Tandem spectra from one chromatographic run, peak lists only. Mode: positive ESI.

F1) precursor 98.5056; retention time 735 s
{"mz": [96.0023,86.9975,77.9917,87.9972,95.0060,96.9915,85.9982,87.0583,87.0425], "intensity": [100,69,8,5,5,4,2,2,2]}

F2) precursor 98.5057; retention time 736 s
{"mz": [96.0020,86.9974,97.0026,82.9902,77.9913,87.0599,76.9994,95.0067,95.9381,90.9398,85.9995,86.8742,87.0893,89.9354,96.1184], "intensity": [100,73,7,6,4,4,3,3,3,2,2,2,2,2,2]}

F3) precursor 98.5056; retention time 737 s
{"mz": [96.0034,86.9977,85.9992,97.0003,95.0028,82.9869,90.0005,77.9922,90.9400], "intensity": [100,90,11,9,5,4,4,3,2]}

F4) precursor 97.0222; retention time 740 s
{"mz": [86.9967,85.0008,77.9904,94.0059,89.9565], "intensity": [100,9,9,7,6]}

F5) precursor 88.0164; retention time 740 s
{"mz": [77.9924], "intensity": [100]}

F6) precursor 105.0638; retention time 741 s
{"mz": [105.0633,79.0467,90.4766,88.5910,97.5056], "intensity": [100,19,14,5,4]}

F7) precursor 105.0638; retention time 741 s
{"mz": [105.0644,79.0445,103.0480,81.0231,84.9490], "intensity": [100,17,12,7,5]}

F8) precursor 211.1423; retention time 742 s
{"mz": [211.1405,162.0024,183.1436,154.0677,191.0388,138.1164,169.9444,147.9851,189.0765,86.0901,129.9236,180.0792,82.0590,145.0484,167.9474,98.0512,143.9923,171.9004,122.9720,84.9480,184.9600,200.9796], "intensity": [100,13,9,9,8,8,8,8,7,7,7,7,6,6,6,5,5,5,5,4,4,4]}

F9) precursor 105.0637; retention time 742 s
{"mz": [105.0650,79.0474,103.0491], "intensity": [100,16,5]}

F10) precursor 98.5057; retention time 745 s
{"mz": [96.0023,86.9961,78.0040,86.9591,89.9286], "intensity": [100,29,14,12,11]}

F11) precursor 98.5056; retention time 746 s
{"mz": [86.9965,95.9993,90.9392], "intensity": [100,67,28]}

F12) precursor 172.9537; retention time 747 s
{"mz": [149.9362,163.0514,131.9238,125.9584,114.0912,80.0429,151.9721,170.0264,153.9488,151.9413,133.9228,146.8362,165.1343,90.8951,102.9395,148.9996,108.9090,86.0902,139.1392,154.0765,110.9008,126.9158,84.9533], "intensity": [100,25,24,15,12,11,10,10,10,9,8,8,8,7,7,7,7,6,6,6,6,4,4]}

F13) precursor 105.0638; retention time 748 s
{"mz": [105.0637,103.0502,97.9970,99.0168,79.0467,77.0301], "intensity": [100,12,10,10,7,4]}

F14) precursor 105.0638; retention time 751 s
{"mz": [105.0652,79.0468,103.0466,87.9956,99.0076,92.9896,101.9983], "intensity": [100,30,9,8,8,6,3]}

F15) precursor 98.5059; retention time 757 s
{"mz": [86.9973,96.0022,97.0040,77.9923,79.0095,86.0080], "intensity": [100,58,14,10,10,7]}

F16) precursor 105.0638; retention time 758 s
{"mz": [105.0633,103.0470,79.0445,87.9984,93.0133,78.8692,79.0880], "intensity": [100,13,12,4,4,3,2]}

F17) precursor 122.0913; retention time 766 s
{"mz": [105.0638,122.0918,79.0456,106.0690,107.0097,103.0511], "intensity": [100,30,12,6,5,3]}

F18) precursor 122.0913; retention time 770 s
{"mz": [105.0638,122.0906,106.0680,103.0555,100.9355,97.0326,105.0175,79.0411,80.0486,99.9431], "intensity": [100,14,11,6,4,4,3,3,3,2]}

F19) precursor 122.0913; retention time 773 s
{"mz": [105.0634,122.0925,106.0695,79.0484,105.0424,88.0146,100.9415,103.0503,105.0101,115.9366], "intensity": [100,24,12,6,5,4,2,2,2,2]}

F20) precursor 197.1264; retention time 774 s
{"mz": [197.1272,154.0719,176.0129,98.0518,169.1275,180.9236,85.0518,143.9398,177.9280,125.0010,126.0596,128.9449,174.9865,165.0976,171.1419,164.9902,100.0716], "intensity": [100,15,8,8,8,6,5,5,5,5,5,4,4,4,4,4,2]}

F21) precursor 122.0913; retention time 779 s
{"mz": [105.0634,122.0911,79.0457,103.0479,106.0668,97.0222,95.0439], "intensity": [100,40,12,7,4,3,2]}

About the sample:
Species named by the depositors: Homo sapiens
MS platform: maXis
Study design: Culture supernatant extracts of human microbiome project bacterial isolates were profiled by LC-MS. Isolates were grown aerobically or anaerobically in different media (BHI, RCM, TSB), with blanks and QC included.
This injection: medium: tryptic soy broth; strain: Actinomyces cardiffensis F0333; setting: aerobic; material: culture supernatant; method: C18 reverse phase, positive ESI, maXis Impact HD; extract: SPE, 100% methanol elution
Dataset: HMP cultures full set
